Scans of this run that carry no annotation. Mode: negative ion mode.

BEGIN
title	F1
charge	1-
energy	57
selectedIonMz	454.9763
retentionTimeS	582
mz,Intensity
78.959,999
259.023,905
96.970,142
134.889,63
104.920,61
279.808,61
394.739,57
END

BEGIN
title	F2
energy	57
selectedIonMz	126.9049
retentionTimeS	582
mz,Intensity
126.905,999
99.123,7
END

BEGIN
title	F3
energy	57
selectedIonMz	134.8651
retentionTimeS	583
mz,Intensity
134.865,999
84.273,16
54.797,16
102.301,15
END

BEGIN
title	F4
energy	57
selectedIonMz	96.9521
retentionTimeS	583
mz,Intensity
78.959,999
END

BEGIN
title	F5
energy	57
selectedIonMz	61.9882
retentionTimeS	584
mz,Intensity
61.988,999
END

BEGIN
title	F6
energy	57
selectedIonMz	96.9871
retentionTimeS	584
mz,Intensity
78.959,999
END

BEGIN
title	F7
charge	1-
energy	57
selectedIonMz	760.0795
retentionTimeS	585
mz,Intensity
78.959,999
540.054,754
134.047,245
158.925,121
328.047,56
96.970,54
272.957,39
107.036,35
638.031,21
346.059,19
END

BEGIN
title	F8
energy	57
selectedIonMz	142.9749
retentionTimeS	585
mz,Intensity
70.025,999
98.025,905
113.963,855
END

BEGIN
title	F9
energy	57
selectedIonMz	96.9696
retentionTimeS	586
mz,Intensity
78.959,999
96.970,126
END

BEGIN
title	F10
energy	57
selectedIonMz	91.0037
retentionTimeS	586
mz,Intensity
50.076,999
END

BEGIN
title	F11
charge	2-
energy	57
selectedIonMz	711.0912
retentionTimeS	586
mz,Intensity
540.054,999
134.047,197
158.925,180
272.956,94
541.056,90
328.047,69
1207.155,49
507.303,45
544.749,43
537.852,41
END

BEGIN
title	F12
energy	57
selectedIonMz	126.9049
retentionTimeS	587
mz,Intensity
126.905,999
71.376,10
END

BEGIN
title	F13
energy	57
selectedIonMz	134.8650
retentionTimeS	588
mz,Intensity
134.865,999
93.583,27
94.129,27
129.479,25
51.815,21
END

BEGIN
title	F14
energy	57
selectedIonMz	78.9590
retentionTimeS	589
mz,Intensity
78.959,999
62.964,5
END

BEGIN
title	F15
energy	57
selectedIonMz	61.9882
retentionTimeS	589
mz,Intensity
61.988,999
END

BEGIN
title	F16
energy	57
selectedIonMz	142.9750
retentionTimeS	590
mz,Intensity
102.532,999
79.775,995
139.955,944
51.189,921
84.674,919
END

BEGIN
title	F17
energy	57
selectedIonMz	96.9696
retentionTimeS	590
mz,Intensity
78.959,999
96.970,115
END

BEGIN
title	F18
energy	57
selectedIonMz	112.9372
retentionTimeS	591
mz,Intensity
112.937,999
68.996,941
79.957,362
END

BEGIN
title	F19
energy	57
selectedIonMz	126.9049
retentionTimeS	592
mz,Intensity
126.905,999
126.929,19
126.876,14
END

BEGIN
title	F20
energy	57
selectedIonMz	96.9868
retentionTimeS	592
mz,Intensity
78.959,999
END

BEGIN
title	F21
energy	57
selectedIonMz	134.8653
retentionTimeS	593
mz,Intensity
134.865,999
104.924,42
83.879,39
52.923,36
END

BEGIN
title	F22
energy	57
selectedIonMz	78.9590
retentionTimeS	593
mz,Intensity
78.959,999
62.964,8
END

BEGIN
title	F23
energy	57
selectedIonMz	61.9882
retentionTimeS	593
mz,Intensity
61.988,999
END

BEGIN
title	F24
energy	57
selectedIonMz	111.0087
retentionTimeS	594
mz,Intensity
111.009,999
55.803,408
END

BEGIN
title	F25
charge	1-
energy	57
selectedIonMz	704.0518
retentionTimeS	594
mz,Intensity
78.959,999
606.074,569
158.926,150
368.420,125
358.826,109
220.795,95
153.044,90
END

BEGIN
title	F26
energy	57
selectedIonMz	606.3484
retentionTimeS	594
mz,Intensity
78.959,999
158.925,147
384.984,97
282.038,56
96.970,54
402.995,34
362.005,33
111.020,33
272.957,25
62.964,24
END

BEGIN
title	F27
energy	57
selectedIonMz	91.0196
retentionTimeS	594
mz,Intensity
61.976,999
63.056,831
65.909,770
END

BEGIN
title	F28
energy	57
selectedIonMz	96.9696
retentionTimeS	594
mz,Intensity
78.959,999
96.970,128
END

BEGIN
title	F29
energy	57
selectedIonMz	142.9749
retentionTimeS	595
mz,Intensity
89.668,999
73.800,974
59.076,880
END

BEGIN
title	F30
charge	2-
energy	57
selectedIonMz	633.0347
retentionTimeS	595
mz,Intensity
606.073,999
659.995,607
230.854,524
158.925,522
474.926,347
456.912,284
282.038,224
780.668,159
214.861,156
607.082,135
END

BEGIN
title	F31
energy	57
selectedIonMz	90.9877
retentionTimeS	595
mz,Intensity
57.231,999
83.109,982
66.820,837
END

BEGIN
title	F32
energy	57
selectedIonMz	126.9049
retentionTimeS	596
mz,Intensity
126.905,999
93.874,8
END

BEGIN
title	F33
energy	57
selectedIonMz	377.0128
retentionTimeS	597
mz,Intensity
191.020,999
111.008,431
78.959,300
96.970,281
356.996,167
197.895,137
END

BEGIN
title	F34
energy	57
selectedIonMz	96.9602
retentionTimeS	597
mz,Intensity
78.959,999
96.960,95
79.957,21
END

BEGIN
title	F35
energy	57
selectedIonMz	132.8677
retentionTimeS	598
mz,Intensity
132.868,999
115.004,255
71.014,113
120.102,33
72.993,26
END

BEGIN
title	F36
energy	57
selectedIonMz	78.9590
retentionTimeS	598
mz,Intensity
78.959,999
62.964,6
END

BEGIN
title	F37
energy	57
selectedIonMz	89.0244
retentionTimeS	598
mz,Intensity
89.024,999
76.000,61
77.422,56
END

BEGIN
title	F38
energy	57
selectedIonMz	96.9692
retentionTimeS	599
mz,Intensity
78.959,999
79.957,690
END

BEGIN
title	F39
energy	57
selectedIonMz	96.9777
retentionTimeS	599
mz,Intensity
78.959,999
79.957,701
END

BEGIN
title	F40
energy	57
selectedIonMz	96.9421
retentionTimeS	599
mz,Intensity
78.959,999
79.957,648
END

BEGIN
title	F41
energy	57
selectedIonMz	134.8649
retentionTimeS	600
mz,Intensity
134.865,999
118.448,33
101.178,28
122.351,24
124.284,24
END

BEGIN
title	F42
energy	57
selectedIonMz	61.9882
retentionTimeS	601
mz,Intensity
61.988,999
END

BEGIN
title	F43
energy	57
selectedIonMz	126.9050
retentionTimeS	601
mz,Intensity
126.905,999
104.911,9
66.956,8
END

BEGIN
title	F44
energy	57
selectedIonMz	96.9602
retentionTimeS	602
mz,Intensity
78.959,999
96.960,697
79.957,114
END

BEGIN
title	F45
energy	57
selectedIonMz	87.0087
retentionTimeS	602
mz,Intensity
87.009,999
64.333,377
END

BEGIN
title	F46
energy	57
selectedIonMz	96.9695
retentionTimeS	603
mz,Intensity
78.959,999
96.970,126
79.957,53
END

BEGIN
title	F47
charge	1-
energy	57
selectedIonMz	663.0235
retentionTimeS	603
mz,Intensity
78.959,999
565.049,646
323.029,225
99.968,128
96.970,125
318.168,113
59.904,99
END

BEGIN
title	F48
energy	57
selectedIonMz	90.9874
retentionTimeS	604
mz,Intensity
69.028,999
67.454,903
70.641,874
50.257,818
END

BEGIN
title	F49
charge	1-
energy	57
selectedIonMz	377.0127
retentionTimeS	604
mz,Intensity
191.020,999
78.959,650
111.009,411
96.970,356
85.928,329
151.842,317
92.913,296
END

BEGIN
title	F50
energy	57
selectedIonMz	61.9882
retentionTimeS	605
mz,Intensity
61.988,999
END

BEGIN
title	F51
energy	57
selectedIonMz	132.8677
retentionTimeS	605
mz,Intensity
132.868,999
115.004,373
71.014,222
63.995,63
END

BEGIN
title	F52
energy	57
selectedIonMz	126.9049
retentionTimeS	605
mz,Intensity
126.905,999
104.920,9
75.897,7
END

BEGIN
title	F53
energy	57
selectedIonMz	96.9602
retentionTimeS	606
mz,Intensity
78.959,999
96.960,88
79.957,15
END

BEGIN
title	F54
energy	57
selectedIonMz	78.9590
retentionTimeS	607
mz,Intensity
78.959,999
62.964,7
END

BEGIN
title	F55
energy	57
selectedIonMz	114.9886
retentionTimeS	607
mz,Intensity
102.989,999
99.792,84
75.807,82
85.724,80
53.851,75
END

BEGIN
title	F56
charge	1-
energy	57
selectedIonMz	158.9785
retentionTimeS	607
mz,Intensity
130.984,999
102.989,774
86.994,52
158.979,36
131.012,18
131.985,12
130.960,12
114.989,11
END

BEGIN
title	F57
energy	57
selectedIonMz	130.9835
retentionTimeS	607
mz,Intensity
102.989,999
102.930,739
58.127,676
61.359,608
54.987,512
98.772,505
END

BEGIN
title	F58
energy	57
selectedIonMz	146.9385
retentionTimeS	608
mz,Intensity
102.949,999
87.925,885
123.947,203
90.934,145
END

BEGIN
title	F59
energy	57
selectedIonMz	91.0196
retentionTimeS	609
mz,Intensity
85.908,999
61.535,868
61.528,807
END

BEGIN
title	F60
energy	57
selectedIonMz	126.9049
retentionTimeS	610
mz,Intensity
126.905,999
89.035,8
101.991,7
END

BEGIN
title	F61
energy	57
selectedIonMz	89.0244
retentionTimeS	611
mz,Intensity
89.024,999
82.404,61
END

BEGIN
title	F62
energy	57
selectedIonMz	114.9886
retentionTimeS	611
mz,Intensity
102.989,999
82.531,84
61.221,76
93.582,74
99.669,71
56.794,63
END

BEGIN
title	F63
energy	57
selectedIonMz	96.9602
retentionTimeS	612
mz,Intensity
78.959,999
96.960,36
END

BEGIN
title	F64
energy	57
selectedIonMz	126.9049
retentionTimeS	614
mz,Intensity
126.905,999
104.917,9
88.999,7
END

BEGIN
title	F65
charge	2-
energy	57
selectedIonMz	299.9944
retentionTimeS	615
mz,Intensity
111.020,999
78.959,419
488.968,264
198.905,180
240.914,79
489.975,73
200.921,68
392.951,66
374.937,65
454.419,52
END

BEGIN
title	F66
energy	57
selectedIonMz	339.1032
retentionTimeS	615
mz,Intensity
78.959,999
96.970,841
241.012,98
158.925,51
176.936,50
138.980,27
168.991,25
150.980,20
223.001,14
END

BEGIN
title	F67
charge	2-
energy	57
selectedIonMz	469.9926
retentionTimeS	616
mz,Intensity
78.959,999
96.970,421
338.990,302
600.999,282
216.683,209
198.905,103
302.706,92
278.871,75
74.018,73
275.182,66
END

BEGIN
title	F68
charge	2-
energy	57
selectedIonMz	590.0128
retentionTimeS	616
mz,Intensity
600.997,999
579.031,651
402.993,475
158.925,245
198.904,209
96.969,163
602.004,157
240.916,126
200.921,123
292.921,107
END

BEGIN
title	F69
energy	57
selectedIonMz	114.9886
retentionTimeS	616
mz,Intensity
102.989,999
63.895,81
107.586,78
67.461,76
60.129,72
END

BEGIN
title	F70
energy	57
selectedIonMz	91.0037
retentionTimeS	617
mz,Intensity
72.808,999
72.594,995
END

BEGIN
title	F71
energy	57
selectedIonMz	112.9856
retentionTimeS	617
mz,Intensity
68.996,999
112.986,37
END

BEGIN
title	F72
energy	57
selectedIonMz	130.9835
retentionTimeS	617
mz,Intensity
102.989,999
80.340,385
71.130,378
88.731,354
99.613,348
114.443,343
67.990,333
END

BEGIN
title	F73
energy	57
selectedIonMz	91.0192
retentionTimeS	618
mz,Intensity
79.924,999
73.124,883
63.673,833
66.374,816
END

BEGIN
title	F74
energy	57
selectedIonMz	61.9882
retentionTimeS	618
mz,Intensity
61.988,999
END

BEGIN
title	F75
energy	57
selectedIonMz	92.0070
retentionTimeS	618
mz,Intensity
84.236,999
86.573,955
END

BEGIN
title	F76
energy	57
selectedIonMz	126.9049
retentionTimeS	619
mz,Intensity
126.905,999
97.044,7
77.968,7
59.988,7
50.050,6
END

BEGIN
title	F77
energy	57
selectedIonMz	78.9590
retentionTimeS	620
mz,Intensity
78.959,999
END

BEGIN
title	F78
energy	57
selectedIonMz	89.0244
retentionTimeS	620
mz,Intensity
89.024,999
59.014,74
END

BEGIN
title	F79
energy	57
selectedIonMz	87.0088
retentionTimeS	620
mz,Intensity
56.183,999
87.009,998
END

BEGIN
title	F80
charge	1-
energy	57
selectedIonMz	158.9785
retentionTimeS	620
mz,Intensity
130.984,999
102.989,746
158.978,44
86.994,33
131.012,17
103.009,15
130.950,11
130.960,10
131.985,10
END

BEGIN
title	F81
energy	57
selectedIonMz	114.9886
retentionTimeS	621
mz,Intensity
102.989,999
107.427,93
88.013,92
76.761,89
75.530,88
65.491,85
END

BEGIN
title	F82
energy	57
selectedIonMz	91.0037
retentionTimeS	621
mz,Intensity
58.699,999
61.740,977
74.414,869
END

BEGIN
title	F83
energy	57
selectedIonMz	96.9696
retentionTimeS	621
mz,Intensity
78.959,999
96.970,123
END

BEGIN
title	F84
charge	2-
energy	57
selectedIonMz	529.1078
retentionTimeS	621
mz,Intensity
78.959,999
768.125,312
290.089,304
158.925,174
529.106,153
87.009,136
96.969,78
111.020,73
181.776,54
75.827,53
END

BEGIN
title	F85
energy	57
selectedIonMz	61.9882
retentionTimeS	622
mz,Intensity
61.988,999
END

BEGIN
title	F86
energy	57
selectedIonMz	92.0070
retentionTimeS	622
mz,Intensity
71.171,999
87.671,888
61.246,724
53.003,682
END

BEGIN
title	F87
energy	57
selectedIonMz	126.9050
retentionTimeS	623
mz,Intensity
126.905,999
121.033,8
72.888,6
END

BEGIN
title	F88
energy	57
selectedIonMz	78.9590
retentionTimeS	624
mz,Intensity
78.959,999
60.998,7
END

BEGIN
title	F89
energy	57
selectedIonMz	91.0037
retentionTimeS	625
mz,Intensity
70.921,999
72.602,996
51.099,948
END

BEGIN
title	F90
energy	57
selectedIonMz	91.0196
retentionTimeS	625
mz,Intensity
56.147,999
70.745,786
END

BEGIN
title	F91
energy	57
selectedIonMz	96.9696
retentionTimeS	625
mz,Intensity
78.959,999
96.970,119
END

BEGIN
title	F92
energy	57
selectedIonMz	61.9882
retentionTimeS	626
mz,Intensity
61.988,999
61.947,5
END

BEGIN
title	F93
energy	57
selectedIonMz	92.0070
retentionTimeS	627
mz,Intensity
84.748,999
52.117,922
77.029,898
END

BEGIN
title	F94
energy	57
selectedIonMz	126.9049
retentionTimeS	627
mz,Intensity
126.905,999
60.006,9
END

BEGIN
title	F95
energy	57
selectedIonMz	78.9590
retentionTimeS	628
mz,Intensity
78.959,999
77.101,7
END

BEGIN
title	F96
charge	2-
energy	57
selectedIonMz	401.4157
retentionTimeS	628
mz,Intensity
134.047,999
78.959,780
382.751,160
107.037,111
306.410,103
106.718,93
496.779,85
442.173,81
64.789,80
201.387,79
END

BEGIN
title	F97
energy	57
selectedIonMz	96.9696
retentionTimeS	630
mz,Intensity
78.959,999
96.970,115
END

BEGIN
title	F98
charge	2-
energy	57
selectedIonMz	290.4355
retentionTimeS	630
mz,Intensity
78.959,999
324.801,147
270.292,113
91.647,105
104.924,104
129.857,98
284.246,98
444.015,95
117.282,93
END

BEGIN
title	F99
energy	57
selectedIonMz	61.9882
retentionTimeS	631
mz,Intensity
61.988,999
END

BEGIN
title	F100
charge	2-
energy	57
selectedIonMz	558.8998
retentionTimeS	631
mz,Intensity
324.801,999
558.900,912
78.959,777
310.821,404
309.813,251
292.810,115
247.857,74
509.910,41
134.047,40
324.755,29
END

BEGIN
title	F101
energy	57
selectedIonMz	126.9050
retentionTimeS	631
mz,Intensity
126.905,999
126.877,18
126.927,14
126.936,10
END

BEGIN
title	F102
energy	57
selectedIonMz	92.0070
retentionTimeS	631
mz,Intensity
70.167,999
END

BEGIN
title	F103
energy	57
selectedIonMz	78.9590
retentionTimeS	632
mz,Intensity
78.959,999
62.964,7
END

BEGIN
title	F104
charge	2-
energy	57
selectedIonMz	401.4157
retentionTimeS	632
mz,Intensity
134.047,999
78.959,551
382.752,262
478.770,122
306.410,114
107.036,97
496.782,93
315.415,82
76.606,56
513.368,56
END

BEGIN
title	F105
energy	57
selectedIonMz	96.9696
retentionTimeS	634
mz,Intensity
78.959,999
96.970,123
END

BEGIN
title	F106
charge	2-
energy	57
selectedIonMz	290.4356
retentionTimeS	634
mz,Intensity
78.959,999
324.800,132
501.909,70
111.020,69
315.595,64
121.572,60
84.308,59
106.471,56
63.680,55
72.069,54
END

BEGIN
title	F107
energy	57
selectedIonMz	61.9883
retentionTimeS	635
mz,Intensity
61.988,999
END

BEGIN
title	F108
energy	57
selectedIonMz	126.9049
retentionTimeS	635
mz,Intensity
126.905,999
126.932,15
126.882,12
END

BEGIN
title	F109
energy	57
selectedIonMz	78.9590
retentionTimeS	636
mz,Intensity
78.959,999
62.964,10
END

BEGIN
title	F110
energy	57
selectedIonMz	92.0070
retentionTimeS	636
mz,Intensity
62.478,999
END

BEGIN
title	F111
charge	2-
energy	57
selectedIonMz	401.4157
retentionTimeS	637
mz,Intensity
134.047,999
78.959,507
382.751,141
306.410,125
331.410,100
107.037,89
478.774,70
322.406,58
239.181,57
617.950,56
END

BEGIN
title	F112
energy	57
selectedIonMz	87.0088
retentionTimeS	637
mz,Intensity
87.009,999
58.733,735
END

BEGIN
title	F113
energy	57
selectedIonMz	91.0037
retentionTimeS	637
mz,Intensity
64.978,999
END

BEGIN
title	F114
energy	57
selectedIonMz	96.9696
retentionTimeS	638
mz,Intensity
78.959,999
96.970,119
END

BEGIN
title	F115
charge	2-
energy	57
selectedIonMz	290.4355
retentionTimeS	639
mz,Intensity
78.959,999
134.774,102
443.308,95
327.765,92
464.273,91
519.376,90
65.625,85
70.833,82
50.102,77
END

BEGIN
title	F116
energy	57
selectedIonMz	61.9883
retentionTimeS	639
mz,Intensity
61.988,999
END

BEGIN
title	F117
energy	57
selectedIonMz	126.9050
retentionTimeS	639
mz,Intensity
126.905,999
81.978,8
89.079,7
END

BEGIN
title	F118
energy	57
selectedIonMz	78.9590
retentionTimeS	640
mz,Intensity
78.959,999
END

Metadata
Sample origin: Homo sapiens; Rickettsia parkeri
Instrument: Thermo Q Exactive HF hybrid Orbitrap
Strain: A549
Material: A549 cells
Treatment: Rickettsia parkeri infection
Time: 4 days
Run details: genotype: Rickettsia parkeri & human
Study: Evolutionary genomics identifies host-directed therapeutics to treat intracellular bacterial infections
